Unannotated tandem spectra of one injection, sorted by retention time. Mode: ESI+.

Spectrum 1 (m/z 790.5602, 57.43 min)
> 747.489;3
> 649.513;14
> 627.531;3
> 605.547;5
> 506.260;3
> 441.236;2
> 406.306;2
> 385.273;7
> 262.252;3
> 186.077;4
> 185.076;7
> 184.073;100
> 167.979;3
> 164.008;7
> 124.999;2
> 120.966;3

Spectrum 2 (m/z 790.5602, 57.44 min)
> 772.669;5
> 747.542;18
> 746.667;3
> 731.593;3
> 649.603;21
> 606.237;4
> 605.599;100
> 506.424;3
> 406.329;23
> 385.269;7
> 184.021;14

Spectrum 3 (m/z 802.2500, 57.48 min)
> 784.697;14
> 783.708;12
> 759.601;87
> 758.605;100
> 757.711;7
> 743.644;8
> 742.609;9
> 704.729;3
> 703.678;5
> 679.592;12
> 678.627;34
> 677.637;41
> 661.636;15
> 660.602;16
> 639.630;3
> 617.482;3
> 418.376;13
> 415.364;3
> 414.347;3
> 412.351;3
> 185.041;14
> 184.016;88

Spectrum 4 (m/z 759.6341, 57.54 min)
> 742.705;11
> 184.956;10
> 184.022;100

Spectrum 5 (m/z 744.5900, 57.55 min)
> 685.530;13
> 684.560;13
> 603.547;60
> 504.324;7
> 183.977;100

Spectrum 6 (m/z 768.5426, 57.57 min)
> 725.509;31
> 710.161;2
> 709.530;54
> 708.559;4
> 628.460;3
> 627.569;100
> 183.979;3

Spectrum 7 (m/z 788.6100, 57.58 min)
> 770.793;4
> 769.740;2
> 745.587;15
> 729.533;4
> 647.613;4
> 603.679;2
> 186.010;5
> 185.013;17
> 184.022;100

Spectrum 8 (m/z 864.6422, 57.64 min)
> 846.886;3
> 846.196;3
> 805.626;4
> 804.643;4
> 782.679;12
> 679.723;15
> 185.061;3
> 184.032;100

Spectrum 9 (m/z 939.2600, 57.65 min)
> 921.618;100
> 920.838;87
> 904.025;30
> 881.056;28
> 879.700;34
> 876.531;25
> 841.765;18
> 826.868;21
> 655.437;20
> 590.845;22
> 521.216;23
> 471.396;32
> 446.212;26
> 432.409;34
> 429.143;26
> 373.154;23
> 357.167;22
> 356.195;30
> 355.141;44
> 312.122;24
> 281.112;35
> 259.078;20

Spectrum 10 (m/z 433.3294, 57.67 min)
> 424.772;4
> 423.971;18
> 416.276;4
> 415.425;22
> 414.459;3
> 388.233;3
> 377.156;3
> 345.054;5
> 322.881;38
> 321.895;5
> 320.856;49
> 318.874;8
> 307.138;26
> 293.097;37
> 289.063;96
> 275.048;100
> 210.902;4
> 167.047;4
> 149.014;19
> 141.027;61
> 127.007;50
> 99.080;17

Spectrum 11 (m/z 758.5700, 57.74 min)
> 740.689;4
> 699.501;51
> 698.527;62
> 697.719;8
> 660.654;4
> 617.602;19
> 575.516;5
> 574.505;7
> 503.115;5
> 429.037;3
> 309.230;8
> 283.306;7
> 281.013;5
> 183.982;100

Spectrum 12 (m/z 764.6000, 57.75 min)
> 721.528;5
> 623.618;4
> 186.004;10
> 184.995;30
> 183.992;100

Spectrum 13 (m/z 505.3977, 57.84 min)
> 488.422;22
> 487.559;100
> 477.502;4
> 469.489;14
> 460.300;25
> 459.537;9
> 449.456;4
> 447.485;12
> 445.427;15
> 431.375;7
> 419.399;5
> 417.277;10
> 403.374;5
> 377.315;5
> 376.316;4
> 321.167;5
> 295.332;6
> 283.075;19
> 282.144;9
> 281.088;10
> 196.037;6
> 139.170;6

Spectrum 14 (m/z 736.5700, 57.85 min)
> 294.314;3
> 266.283;3
> 186.077;10
> 185.076;25
> 184.072;100
> 124.999;2

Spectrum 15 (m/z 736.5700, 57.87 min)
> 294.319;2
> 186.009;11
> 185.006;27
> 184.013;100

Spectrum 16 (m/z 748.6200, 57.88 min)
> 748.618;4
> 730.562;3
> 624.611;26
> 607.585;19
> 606.579;3
> 385.266;3
> 364.221;8
> 186.010;6
> 184.998;16
> 184.008;100

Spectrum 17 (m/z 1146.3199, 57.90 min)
> 1128.928;2
> 1112.252;100
> 1111.285;14
> 1110.215;3
> 1096.031;6
> 504.134;6
> 503.067;12
> 446.153;4
> 445.075;5
> 430.082;19
> 429.040;27
> 372.048;4
> 371.103;5
> 356.034;13
> 355.038;24
> 342.005;2
> 340.947;10
> 324.994;3
> 281.990;2
> 280.989;9
> 266.938;4
> 250.916;2

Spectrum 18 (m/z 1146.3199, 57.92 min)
> 1111.320;100
> 1110.665;37
> 1109.286;3
> 1095.237;6
> 889.211;2
> 873.340;2
> 651.171;3
> 577.070;7
> 519.212;4
> 503.123;24
> 445.113;11
> 429.060;60
> 415.094;2
> 371.050;11
> 355.038;50
> 340.982;17
> 324.966;5
> 281.001;12
> 266.962;6
> 250.894;2

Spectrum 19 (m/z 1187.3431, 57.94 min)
> 1171.171;17
> 1170.171;82
> 1129.920;15
> 1128.150;25
> 1125.053;24
> 1107.359;19
> 1060.802;20
> 1044.893;27
> 1039.419;20
> 958.778;19
> 955.842;25
> 927.897;16
> 922.710;22
> 919.638;16
> 813.078;20
> 806.619;100
> 786.730;17
> 775.259;29
> 773.330;18
> 756.686;25
> 744.775;22
> 611.169;18

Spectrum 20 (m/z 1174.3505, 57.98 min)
> 1157.762;13
> 1112.317;48
> 1111.547;11
> 652.180;7
> 578.254;6
> 504.191;25
> 503.195;41
> 446.191;14
> 445.112;33
> 430.148;43
> 429.040;85
> 372.138;6
> 371.185;14
> 356.207;34
> 355.105;100
> 341.888;12
> 341.013;15
> 325.081;5
> 282.210;6
> 281.016;41
> 267.068;19
> 252.038;5

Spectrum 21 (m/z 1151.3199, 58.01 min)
> 1116.270;100
> 1115.419;18
> 1114.416;4
> 1100.437;4
> 507.182;3
> 505.145;7
> 447.212;5
> 445.099;3
> 433.090;6
> 432.082;8
> 431.051;15
> 430.100;10
> 429.144;9
> 372.127;4
> 358.223;5
> 357.117;12
> 356.084;8
> 355.089;9
> 343.042;6
> 342.128;4
> 341.038;6
> 281.072;4

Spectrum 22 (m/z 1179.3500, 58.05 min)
> 1116.274;100
> 505.118;25
> 446.938;14
> 433.132;28
> 432.251;51
> 431.156;27
> 430.173;45
> 429.153;54
> 374.083;25
> 373.288;17
> 371.226;20
> 359.134;15
> 358.122;66
> 357.171;71
> 356.138;52
> 355.005;60
> 343.031;24
> 342.068;23
> 341.060;15
> 281.064;24
> 269.002;21
> 266.976;27

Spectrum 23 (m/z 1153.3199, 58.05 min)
> 1138.257;57
> 1137.233;100

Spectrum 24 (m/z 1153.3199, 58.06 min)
> 1118.237;100

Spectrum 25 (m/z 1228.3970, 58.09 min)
> 1210.123;100
> 1183.932;46
> 1170.112;31
> 1086.838;52
> 998.043;26
> 972.857;49
> 888.156;32
> 835.931;28
> 830.886;71
> 815.579;34
> 810.526;23
> 790.614;27
> 784.761;34
> 775.851;35
> 734.675;50
> 650.656;54
> 637.311;49
> 617.585;30
> 555.299;26
> 532.767;58
> 522.244;43
> 389.314;28

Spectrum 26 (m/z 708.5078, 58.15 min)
> 663.451;8
> 607.389;50
> 551.326;100
> 495.264;83
> 439.203;6
> 185.076;4
> 184.072;18

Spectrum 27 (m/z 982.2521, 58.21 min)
> 966.068;10
> 964.901;39
> 963.905;32
> 947.041;9
> 921.680;9
> 836.874;8
> 780.848;10
> 519.198;10
> 502.900;24
> 445.155;100
> 430.137;14
> 429.113;35
> 375.250;21
> 371.079;45
> 355.004;66
> 347.375;13
> 341.042;36
> 325.002;14
> 297.155;9
> 281.105;67
> 267.175;17
> 250.938;27

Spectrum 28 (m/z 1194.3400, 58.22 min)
> 1179.172;57
> 1176.944;31
> 1176.134;52
> 1150.286;33
> 1134.459;30
> 1133.778;32
> 1131.990;28
> 1115.223;26
> 1105.771;27
> 1023.126;20
> 1020.952;24
> 897.466;29
> 846.775;25
> 813.781;30
> 810.720;25
> 788.764;28
> 784.730;100
> 764.686;40
> 752.587;26
> 713.093;22
> 707.954;34
> 535.563;20

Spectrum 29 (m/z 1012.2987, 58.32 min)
> 995.015;8
> 977.242;42
> 963.308;100
> 962.032;5
> 956.625;5
> 955.736;7
> 947.315;4
> 785.394;3
> 651.224;5
> 519.272;10
> 503.173;82
> 445.128;11
> 429.759;6
> 429.100;71
> 371.038;11
> 355.105;48
> 341.018;20
> 328.161;3
> 325.100;5
> 281.092;25
> 265.018;4
> 221.115;5

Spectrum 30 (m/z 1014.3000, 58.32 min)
> 996.061;10
> 987.817;9
> 979.371;23
> 965.164;100
> 954.886;11
> 577.697;9
> 521.140;13
> 505.257;16
> 504.234;48
> 503.237;32
> 447.355;20
> 445.130;10
> 431.189;21
> 430.208;42
> 429.153;83
> 357.099;49
> 356.176;11
> 355.129;19
> 343.025;13
> 341.143;26
> 281.170;55
> 237.162;14

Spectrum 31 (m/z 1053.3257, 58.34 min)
> 1036.103;100
> 1035.033;100
> 1016.940;20
> 1009.171;33
> 994.018;29
> 911.966;40
> 905.793;28
> 888.559;31
> 868.935;27
> 811.948;23
> 785.976;19
> 784.864;21
> 771.810;29
> 698.725;35
> 697.428;39
> 692.761;48
> 648.934;18
> 599.704;18
> 585.457;23
> 470.428;43
> 465.367;31
> 416.063;18

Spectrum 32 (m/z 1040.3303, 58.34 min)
> 1023.825;31
> 978.299;44
> 964.338;71
> 963.497;19
> 810.991;18
> 578.132;9
> 520.298;14
> 504.146;99
> 503.150;100
> 446.138;17
> 445.125;21
> 430.170;77
> 429.060;97
> 371.178;32
> 356.101;54
> 355.129;57
> 342.024;17
> 341.052;47
> 325.038;14
> 282.051;38
> 281.055;63
> 267.003;17

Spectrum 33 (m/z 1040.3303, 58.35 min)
> 1022.904;3
> 1022.095;8
> 978.114;3
> 977.261;44
> 963.189;64
> 810.822;3
> 725.128;5
> 651.285;5
> 519.216;6
> 503.092;96
> 445.081;29
> 430.054;3
> 429.061;100
> 415.073;5
> 371.086;27
> 355.031;68
> 340.963;33
> 324.924;10
> 281.032;48
> 266.959;14
> 248.994;5
> 237.024;3

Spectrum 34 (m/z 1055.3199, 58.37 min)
> 1038.606;4
> 1037.725;61
> 996.530;3
> 992.901;9
> 979.707;10
> 826.781;13
> 787.185;8
> 753.744;4
> 743.489;29
> 695.619;7
> 645.542;14
> 642.075;6
> 628.630;21
> 552.524;8
> 505.213;9
> 503.194;6
> 487.239;4
> 459.303;6
> 433.288;100
> 355.092;7
> 328.247;4
> 313.246;21

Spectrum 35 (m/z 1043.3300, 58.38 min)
> 1026.003;30
> 1009.089;22
> 980.197;77
> 966.340;25
> 744.292;17
> 505.145;100
> 504.229;87
> 503.179;37
> 447.068;35
> 446.217;17
> 431.153;44
> 430.067;45
> 429.146;72
> 371.179;20
> 357.042;23
> 356.065;32
> 355.105;50
> 343.085;18
> 340.996;44
> 283.061;22
> 282.078;18
> 281.212;20

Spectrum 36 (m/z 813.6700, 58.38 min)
> 795.713;19
> 794.754;4
> 754.569;13
> 753.615;23
> 752.807;4
> 630.580;3
> 629.584;3
> 628.638;6
> 185.955;5
> 184.966;15
> 183.994;100

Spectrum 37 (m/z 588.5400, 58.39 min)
> 571.519;47
> 570.580;95
> 558.502;8
> 554.284;5
> 553.532;100
> 552.634;3
> 551.383;3
> 543.551;2
> 529.207;2
> 326.398;4
> 315.231;42
> 314.293;63
> 313.254;33
> 280.339;3
> 262.208;57
> 250.240;2

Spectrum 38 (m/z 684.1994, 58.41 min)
> 475.002;7
> 429.087;35
> 418.994;7
> 415.035;3
> 400.983;12
> 359.027;100
> 355.069;60
> 342.996;2
> 341.017;63
> 324.986;3
> 299.061;18
> 295.102;3
> 285.009;23
> 281.050;13
> 266.998;3
> 239.094;18
> 225.042;31
> 223.063;6
> 221.084;36
> 207.032;2
> 167.055;7
> 149.044;30

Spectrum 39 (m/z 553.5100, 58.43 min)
> 241.245;11
> 240.178;94
> 239.172;100
> 222.160;9
> 221.132;10
> 166.156;3
> 165.104;5
> 152.159;4
> 151.064;6
> 139.052;4
> 138.139;6
> 137.032;11
> 125.070;6
> 124.065;5
> 123.057;13

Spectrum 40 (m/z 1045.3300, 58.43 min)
> 1027.853;68
> 1026.997;43
> 982.298;61
> 968.369;94
> 945.901;43
> 594.785;30
> 507.233;78
> 506.167;62
> 505.196;100
> 503.098;27
> 433.133;66
> 432.114;98
> 431.164;89
> 375.175;53
> 374.146;47
> 360.211;33
> 357.179;55
> 356.089;42
> 325.940;27
> 283.241;41
> 282.017;34
> 250.997;40

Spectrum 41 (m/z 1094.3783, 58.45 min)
> 1078.144;100
> 1077.005;95
> 1059.577;29
> 1051.816;65
> 1035.050;27
> 1032.073;25
> 1013.943;23
> 977.803;23
> 972.700;32
> 952.055;17
> 941.876;28
> 866.905;24
> 813.933;20
> 800.619;23
> 784.818;18
> 703.610;17
> 693.707;33
> 626.748;17
> 513.516;18
> 489.339;18
> 487.596;17
> 485.389;28

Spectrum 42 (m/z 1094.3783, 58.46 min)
> 1077.002;50
> 1076.013;100
> 1067.656;13
> 1036.934;10
> 1034.520;22
> 1020.733;16
> 964.790;13
> 931.833;15
> 909.755;10
> 904.542;16
> 894.541;14
> 879.791;11
> 816.942;15
> 807.641;11
> 803.002;10
> 784.912;11
> 670.676;11
> 607.011;26
> 587.193;12
> 527.338;11
> 461.400;12
> 233.113;11

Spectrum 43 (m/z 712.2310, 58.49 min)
> 551.142;5
> 535.315;5
> 532.730;6
> 359.029;7
> 341.016;6
> 294.315;14
> 266.283;100
> 210.222;5
> 150.184;5
> 118.024;5

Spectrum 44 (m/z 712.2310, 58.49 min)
> 695.371;30
> 694.703;49
> 693.642;38
> 667.526;65
> 666.449;34
> 653.528;31
> 614.521;14
> 593.243;59
> 588.590;11
> 587.549;21
> 577.417;13
> 565.706;24
> 503.145;17
> 453.429;15
> 439.421;27
> 429.027;89
> 371.254;12
> 355.131;27
> 311.342;16
> 294.233;27
> 281.093;12
> 266.191;100

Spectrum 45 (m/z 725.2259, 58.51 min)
> 707.686;7
> 706.693;5
> 682.554;15
> 681.501;25
> 680.510;6
> 679.549;4
> 666.530;7
> 627.653;9
> 624.430;4
> 623.489;2
> 601.570;100
> 600.661;15
> 579.636;10
> 386.255;4
> 365.211;14
> 364.239;23
> 362.264;7
> 361.246;5

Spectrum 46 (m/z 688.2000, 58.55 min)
> 433.083;22
> 431.085;29
> 363.022;47
> 362.025;36
> 361.025;100
> 360.028;36
> 359.030;34
> 358.066;19
> 357.066;54
> 356.069;18
> 345.012;23
> 344.015;25
> 343.014;59
> 342.017;19
> 341.016;18
> 287.005;20
> 227.038;26
> 225.042;25
> 223.079;25
> 222.084;17
> 221.084;30
> 149.044;39

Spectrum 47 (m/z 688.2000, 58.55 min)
> 671.638;8
> 670.945;3
> 449.202;3
> 447.175;3
> 434.089;3
> 433.076;95
> 432.089;68
> 431.071;100
> 430.086;28
> 429.098;14
> 359.035;12
> 358.045;11
> 357.028;22
> 356.040;7
> 355.003;6
> 345.003;8
> 343.998;7
> 342.978;19
> 342.008;7
> 341.089;4
> 268.927;3
> 223.115;3

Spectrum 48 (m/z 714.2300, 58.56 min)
> 697.279;83
> 696.143;38
> 655.628;42
> 630.376;9
> 611.753;10
> 578.271;17
> 571.657;10
> 524.324;9
> 452.326;13
> 431.234;25
> 429.177;21
> 420.336;12
> 378.292;12
> 375.430;11
> 359.287;13
> 355.114;21
> 338.203;12
> 321.015;11
> 311.214;32
> 309.326;100
> 283.270;81
> 263.217;10

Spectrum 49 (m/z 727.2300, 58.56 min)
> 709.737;22
> 708.705;21
> 684.551;53
> 683.513;100
> 682.561;23
> 668.547;19
> 667.494;29
> 629.604;43
> 628.611;8
> 604.588;9
> 603.541;43
> 602.690;95
> 601.886;13
> 585.722;15
> 580.588;14
> 552.657;9
> 454.339;7
> 414.294;11
> 391.334;16
> 366.301;7
> 365.211;28
> 364.279;44

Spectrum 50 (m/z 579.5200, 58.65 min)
> 505.594;10
> 504.545;7
> 323.293;9
> 322.270;19
> 321.266;12
> 314.285;20
> 313.299;12
> 267.238;36
> 266.231;100
> 265.241;69
> 249.237;8
> 248.248;22
> 247.254;21
> 241.246;13
> 240.226;39
> 239.259;42
> 165.211;8
> 151.085;10
> 149.079;7
> 137.075;8
> 135.074;12
> 123.134;7

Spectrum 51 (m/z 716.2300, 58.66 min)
> 699.265;11
> 698.502;42
> 697.748;30
> 663.667;5
> 656.862;4
> 655.619;8
> 639.266;5
> 618.530;6
> 609.234;18
> 597.401;4
> 577.399;5
> 575.547;43
> 403.219;5
> 392.380;7
> 379.140;5
> 378.340;100
> 364.321;25
> 353.344;17
> 339.295;45
> 310.346;10
> 284.293;7
> 184.076;31

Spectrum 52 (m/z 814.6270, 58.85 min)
> 797.895;5
> 796.802;3
> 772.658;3
> 771.568;3
> 756.667;4
> 755.623;6
> 674.616;2
> 673.748;2
> 630.620;5
> 184.958;13
> 184.015;100

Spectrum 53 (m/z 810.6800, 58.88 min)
> 751.520;18
> 627.529;71
> 605.548;42
> 467.252;6
> 264.268;2
> 184.072;100
> 146.981;99
> 124.999;3
> 95.085;2

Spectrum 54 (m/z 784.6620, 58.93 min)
> 725.503;18
> 601.514;58
> 579.532;46
> 441.236;6
> 264.267;3
> 239.236;2
> 184.072;38
> 146.981;100
> 109.101;2
> 95.085;2

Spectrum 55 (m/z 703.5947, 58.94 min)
> 365.264;3
> 364.259;3
> 340.292;25
> 339.288;21
> 314.275;3
> 313.272;3
> 267.286;3
> 266.283;3
> 184.072;100

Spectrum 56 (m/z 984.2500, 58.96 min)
> 966.078;36
> 521.234;22
> 519.180;20
> 447.095;80
> 446.149;48
> 445.107;61
> 431.140;33
> 430.111;24
> 429.170;40
> 373.140;72
> 372.043;31
> 371.027;100
> 357.060;65
> 356.152;70
> 355.157;88
> 343.085;38
> 342.040;19
> 341.068;43
> 283.073;33
> 282.074;22
> 281.095;78
> 267.025;30

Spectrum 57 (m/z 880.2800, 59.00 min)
> 313.094;2
> 311.097;6
> 239.075;24
> 238.079;25
> 237.078;100
> 223.063;4
> 163.060;5

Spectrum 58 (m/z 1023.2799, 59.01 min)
> 1006.917;26
> 1006.036;100
> 1005.070;93
> 963.885;50
> 890.787;39
> 847.318;37
> 813.733;52
> 811.730;40
> 808.788;40
> 802.644;64
> 785.535;32
> 757.484;43
> 738.557;26
> 659.802;27
> 583.268;24
> 507.510;28
> 457.504;43
> 439.414;24
> 415.413;52
> 407.326;39
> 401.244;35
> 206.918;26

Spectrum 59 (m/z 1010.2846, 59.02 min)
> 992.898;33
> 991.968;75
> 950.853;15
> 922.396;22
> 826.787;18
> 756.759;17
> 728.607;63
> 727.596;23
> 519.097;40
> 517.440;22
> 503.087;19
> 445.239;67
> 436.321;22
> 434.232;18
> 433.340;23
> 429.339;64
> 371.175;66
> 355.160;100
> 341.224;50
> 299.105;16
> 281.116;50
> 251.011;18

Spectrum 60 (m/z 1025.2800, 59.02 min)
> 1007.713;99
> 1006.997;49
> 980.699;32
> 966.957;38
> 964.773;55
> 938.714;40
> 937.722;100
> 909.915;81
> 835.813;58
> 821.779;28
> 781.766;100
> 759.358;73
> 756.722;64
> 743.647;60
> 741.611;69
> 699.138;31
> 681.480;37
> 625.500;68
> 603.616;54
> 568.596;57
> 448.248;49
> 415.468;28

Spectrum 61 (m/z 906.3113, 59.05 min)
> 888.863;23
> 887.941;15
> 848.074;6
> 846.747;12
> 845.594;12
> 843.865;6
> 842.779;9
> 829.213;100
> 825.571;7
> 824.489;30
> 821.724;7
> 721.571;6
> 607.238;10
> 606.399;7
> 560.536;6
> 506.489;12
> 505.430;9
> 504.367;7
> 429.122;41
> 355.118;14
> 299.958;8
> 237.069;7

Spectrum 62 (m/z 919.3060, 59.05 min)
> 902.617;37
> 901.873;59
> 885.830;29
> 875.547;29
> 871.047;27
> 867.950;29
> 859.442;100
> 858.152;37
> 834.699;77
> 832.696;33
> 831.805;34
> 828.894;26
> 757.661;33
> 655.657;27
> 639.508;29
> 586.582;47
> 585.500;95
> 561.582;35
> 541.561;31
> 478.463;33
> 399.365;35
> 349.251;26

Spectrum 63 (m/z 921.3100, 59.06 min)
> 904.560;25
> 903.698;98
> 889.398;19
> 885.456;51
> 862.700;43
> 861.660;24
> 840.087;25
> 836.757;100
> 826.279;42
> 822.666;25
> 810.748;81
> 785.572;78
> 781.997;44
> 751.576;32
> 665.621;25
> 663.551;35
> 587.692;20
> 550.731;18
> 479.447;23
> 467.352;19
> 459.534;33
> 211.129;30

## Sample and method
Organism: Mus musculus
MS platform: LTQ Orbitrap Velos
Preparation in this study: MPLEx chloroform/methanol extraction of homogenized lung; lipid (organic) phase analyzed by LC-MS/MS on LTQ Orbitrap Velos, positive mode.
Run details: material: lung; time: 2 days; method: lipidomics LC-MS/MS positive mode, LTQ Orbitrap Velos
Project: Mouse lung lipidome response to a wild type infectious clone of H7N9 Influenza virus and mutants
